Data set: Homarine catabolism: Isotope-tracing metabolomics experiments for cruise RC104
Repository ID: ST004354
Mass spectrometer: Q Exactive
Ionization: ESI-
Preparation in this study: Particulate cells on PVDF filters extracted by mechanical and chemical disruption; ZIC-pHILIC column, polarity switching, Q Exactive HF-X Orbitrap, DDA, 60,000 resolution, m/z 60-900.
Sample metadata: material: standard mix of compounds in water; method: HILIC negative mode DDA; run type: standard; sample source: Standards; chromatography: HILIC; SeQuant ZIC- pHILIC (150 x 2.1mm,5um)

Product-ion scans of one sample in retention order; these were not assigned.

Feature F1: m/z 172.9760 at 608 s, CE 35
**strong (30-100%)** 74.993, 132.983, 154.946, 172.976
**medium (5-30%)** 90.970, 132.056, 154.958
**weak (0-5%)** 133.984, 146.035

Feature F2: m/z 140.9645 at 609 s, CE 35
**strong (30-100%)** 74.993

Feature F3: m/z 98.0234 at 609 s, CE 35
**strong (30-100%)** 98.024
**weak (0-5%)** 70.029, 89.957, 95.979

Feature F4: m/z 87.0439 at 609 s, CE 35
**strong (30-100%)** 87.044
**medium (5-30%)** 55.601, 58.955, 59.534, 72.112, 75.999
**weak (0-5%)** 61.772

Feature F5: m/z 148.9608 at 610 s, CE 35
**strong (30-100%)** 74.993, 148.961
**weak (0-5%)** 90.932, 106.040

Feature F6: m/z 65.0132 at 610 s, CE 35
**strong (30-100%)** 65.013
**weak (0-5%)** 64.005, 64.969

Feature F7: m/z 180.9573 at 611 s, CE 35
**strong (30-100%)** 74.993, 140.965
**medium (5-30%)** 158.975
**weak (0-5%)** 80.916

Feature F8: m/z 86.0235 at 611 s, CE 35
**strong (30-100%)** 86.023
**medium (5-30%)** 67.015, 69.933, 72.992

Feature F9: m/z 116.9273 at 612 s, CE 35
**strong (30-100%)** 116.927
**medium (5-30%)** 73.028, 99.925
**weak (0-5%)** 90.009

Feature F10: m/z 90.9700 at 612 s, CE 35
**strong (30-100%)** 90.970
**medium (5-30%)** 50.002, 74.990
**weak (0-5%)** 52.045, 59.966, 64.018, 69.896, 69.974, 70.034, 70.044, 73.058

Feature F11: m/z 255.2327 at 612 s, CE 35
**strong (30-100%)** 255.233
**weak (0-5%)** 74.993, 97.003, 108.988, 132.984, 133.984, 148.961, 166.979, 172.976, 182.974, 212.001, 215.943, 218.914, 228.933, 228.944, 237.980, 241.923

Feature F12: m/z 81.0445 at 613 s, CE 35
**strong (30-100%)** 81.045
**medium (5-30%)** 64.018, 65.013
**weak (0-5%)** 61.040, 72.021

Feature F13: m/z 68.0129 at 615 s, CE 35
**strong (30-100%)** 50.002, 68.013
**weak (0-5%)** 65.997

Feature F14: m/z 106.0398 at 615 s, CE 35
**strong (30-100%)** 106.040
**medium (5-30%)** 59.995, 64.018, 65.013
**weak (0-5%)** 53.971, 58.035, 87.924, 102.922, 103.919

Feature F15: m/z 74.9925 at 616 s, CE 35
**strong (30-100%)** 74.993
**weak (0-5%)** 59.966

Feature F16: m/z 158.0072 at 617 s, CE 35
**strong (30-100%)** 92.049, 134.981, 158.008
**medium (5-30%)** 74.993, 75.993, 81.976, 131.035
**weak (0-5%)** 65.013, 78.918, 80.968, 90.970, 98.007, 106.040, 115.033, 132.983

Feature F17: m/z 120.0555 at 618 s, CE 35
**strong (30-100%)** 120.056
**medium (5-30%)** 61.987
**weak (0-5%)** 65.013, 79.029, 79.961, 93.033, 94.992

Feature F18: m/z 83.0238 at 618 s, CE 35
**strong (30-100%)** 83.024
**weak (0-5%)** 65.013, 69.902

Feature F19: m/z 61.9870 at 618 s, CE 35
**strong (30-100%)** 61.987
**medium (5-30%)** 61.995

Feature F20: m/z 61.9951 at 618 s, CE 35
**strong (30-100%)** 61.987
**medium (5-30%)** 61.995

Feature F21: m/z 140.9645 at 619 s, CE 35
**strong (30-100%)** 74.993
**medium (5-30%)** 63.961

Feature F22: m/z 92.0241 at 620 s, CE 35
**strong (30-100%)** 65.013, 92.024
**medium (5-30%)** 50.002

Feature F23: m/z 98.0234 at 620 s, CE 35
**strong (30-100%)** 98.024
**weak (0-5%)** 66.009, 67.059, 71.912, 72.946, 81.952

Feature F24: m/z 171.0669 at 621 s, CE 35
**strong (30-100%)** 74.993, 132.983, 154.947
**medium (5-30%)** 90.970, 132.056, 146.035, 154.958
**weak (0-5%)** 65.013, 91.029, 133.984

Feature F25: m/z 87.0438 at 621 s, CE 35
**strong (30-100%)** 87.044
**weak (0-5%)** 50.903, 55.109, 61.782, 62.733, 62.843, 69.830, 73.297, 74.238, 77.183

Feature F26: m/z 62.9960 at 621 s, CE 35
**strong (30-100%)** 62.996
**weak (0-5%)** 60.992

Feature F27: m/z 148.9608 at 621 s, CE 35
**strong (30-100%)** 74.993, 148.961
**weak (0-5%)** 90.932, 106.040

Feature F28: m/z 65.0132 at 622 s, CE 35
**strong (30-100%)** 65.013
**weak (0-5%)** 64.005, 64.969

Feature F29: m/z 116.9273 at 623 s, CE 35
**strong (30-100%)** 116.927
**medium (5-30%)** 73.028, 99.925
**weak (0-5%)** 90.009, 99.008

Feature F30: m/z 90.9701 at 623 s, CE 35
**strong (30-100%)** 90.970
**medium (5-30%)** 50.002, 74.990
**weak (0-5%)** 51.998, 55.014, 59.966, 64.018, 65.013, 79.902

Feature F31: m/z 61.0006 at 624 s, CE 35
**strong (30-100%)** 60.992

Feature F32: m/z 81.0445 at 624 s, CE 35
**strong (30-100%)** 81.045
**medium (5-30%)** 65.013
**weak (0-5%)** 64.018, 70.099

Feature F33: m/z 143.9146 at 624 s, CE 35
**strong (30-100%)** 99.925
**medium (5-30%)** 143.915

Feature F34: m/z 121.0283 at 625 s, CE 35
**strong (30-100%)** 93.033, 94.992, 121.028
**medium (5-30%)** 55.921, 65.013, 65.997, 69.967, 73.000, 74.993, 75.107, 84.120, 94.029

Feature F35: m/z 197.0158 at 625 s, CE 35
**strong (30-100%)** 74.993, 108.988, 124.983, 154.010
**medium (5-30%)** 51.968, 90.970, 97.003, 133.983, 140.964, 142.010, 156.056, 156.908, 156.942, 158.975, 162.179, 179.006, 179.989, 197.016

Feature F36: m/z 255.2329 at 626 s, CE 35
**strong (30-100%)** 255.233
**weak (0-5%)** 74.993, 97.003, 108.988, 133.984, 148.961, 166.979, 172.976, 212.001, 228.933, 228.945, 237.980, 241.923, 241.935, 242.922, 250.940

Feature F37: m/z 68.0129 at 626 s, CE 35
**strong (30-100%)** 50.002, 68.013
**weak (0-5%)** 65.997

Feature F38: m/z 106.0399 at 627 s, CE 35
**strong (30-100%)** 106.040
**medium (5-30%)** 64.018, 65.013
**weak (0-5%)** 59.995, 103.919

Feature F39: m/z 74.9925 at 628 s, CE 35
**strong (30-100%)** 74.993
**weak (0-5%)** 59.966

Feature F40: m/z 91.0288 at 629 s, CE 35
**strong (30-100%)** 74.990, 91.029
**medium (5-30%)** 50.002
**weak (0-5%)** 59.966, 64.018

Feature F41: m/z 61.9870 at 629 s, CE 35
**strong (30-100%)** 61.987
**medium (5-30%)** 61.995

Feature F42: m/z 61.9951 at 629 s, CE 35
**strong (30-100%)** 61.987
**medium (5-30%)** 61.995

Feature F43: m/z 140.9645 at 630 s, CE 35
**strong (30-100%)** 74.993

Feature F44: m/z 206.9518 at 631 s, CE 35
**strong (30-100%)** 206.952
**medium (5-30%)** 132.983
**weak (0-5%)** 74.993, 126.904, 140.965, 188.941

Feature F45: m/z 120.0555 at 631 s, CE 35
**strong (30-100%)** 120.056
**medium (5-30%)** 61.987
**weak (0-5%)** 53.084, 65.013, 67.978, 69.091, 69.878, 69.880, 73.941, 79.029, 83.119, 94.992

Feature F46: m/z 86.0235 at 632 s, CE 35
**strong (30-100%)** 86.023
**medium (5-30%)** 52.616, 57.313, 64.868, 78.083, 83.784

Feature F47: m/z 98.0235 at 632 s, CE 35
**strong (30-100%)** 98.024
**weak (0-5%)** 51.935, 59.038, 67.015, 69.917, 69.938, 70.029, 72.925, 72.971, 76.068

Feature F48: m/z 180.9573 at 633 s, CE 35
**strong (30-100%)** 74.993, 140.965
**medium (5-30%)** 158.975
**weak (0-5%)** 180.957

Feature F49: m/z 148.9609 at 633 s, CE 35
**strong (30-100%)** 74.993, 148.961
**weak (0-5%)** 90.932, 106.040

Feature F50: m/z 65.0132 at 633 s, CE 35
**strong (30-100%)** 65.013
**weak (0-5%)** 64.006, 64.969

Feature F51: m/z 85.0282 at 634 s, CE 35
**strong (30-100%)** 85.028
**medium (5-30%)** 55.018, 57.033

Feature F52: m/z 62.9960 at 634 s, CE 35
**strong (30-100%)** 62.996
**weak (0-5%)** 60.992

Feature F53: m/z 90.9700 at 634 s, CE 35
**strong (30-100%)** 90.970
**medium (5-30%)** 50.002, 74.990
**weak (0-5%)** 59.966, 64.018, 65.013, 73.896, 73.904, 73.929, 77.066

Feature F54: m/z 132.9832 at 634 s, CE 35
**strong (30-100%)** 132.983
**medium (5-30%)** 74.993
**weak (0-5%)** 65.013, 82.040, 91.029, 92.024, 92.032, 93.000, 103.919, 106.040, 106.048

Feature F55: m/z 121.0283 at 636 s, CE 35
**strong (30-100%)** 93.033, 94.992, 121.028
**medium (5-30%)** 61.987, 65.013, 65.997, 73.940, 90.920, 94.029, 118.889

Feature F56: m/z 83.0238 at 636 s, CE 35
**strong (30-100%)** 83.024
**weak (0-5%)** 55.018, 65.013, 75.896, 75.979, 76.072

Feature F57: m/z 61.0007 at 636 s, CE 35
**strong (30-100%)** 60.992

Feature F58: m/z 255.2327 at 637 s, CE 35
**strong (30-100%)** 255.233
**weak (0-5%)** 74.992, 97.003, 148.961, 166.979, 172.976, 207.948, 216.257, 229.933, 241.911, 241.923, 241.935, 250.939

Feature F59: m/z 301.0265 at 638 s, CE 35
**strong (30-100%)** 201.010, 248.965, 283.016, 301.027
**medium (5-30%)** 143.019, 156.999, 208.950, 214.989, 230.954, 239.026, 255.021, 265.005, 274.922, 274.945, 292.955
**weak (0-5%)** 130.928, 248.943

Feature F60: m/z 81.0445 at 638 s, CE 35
**strong (30-100%)** 81.045
**medium (5-30%)** 65.013
**weak (0-5%)** 64.018, 72.034
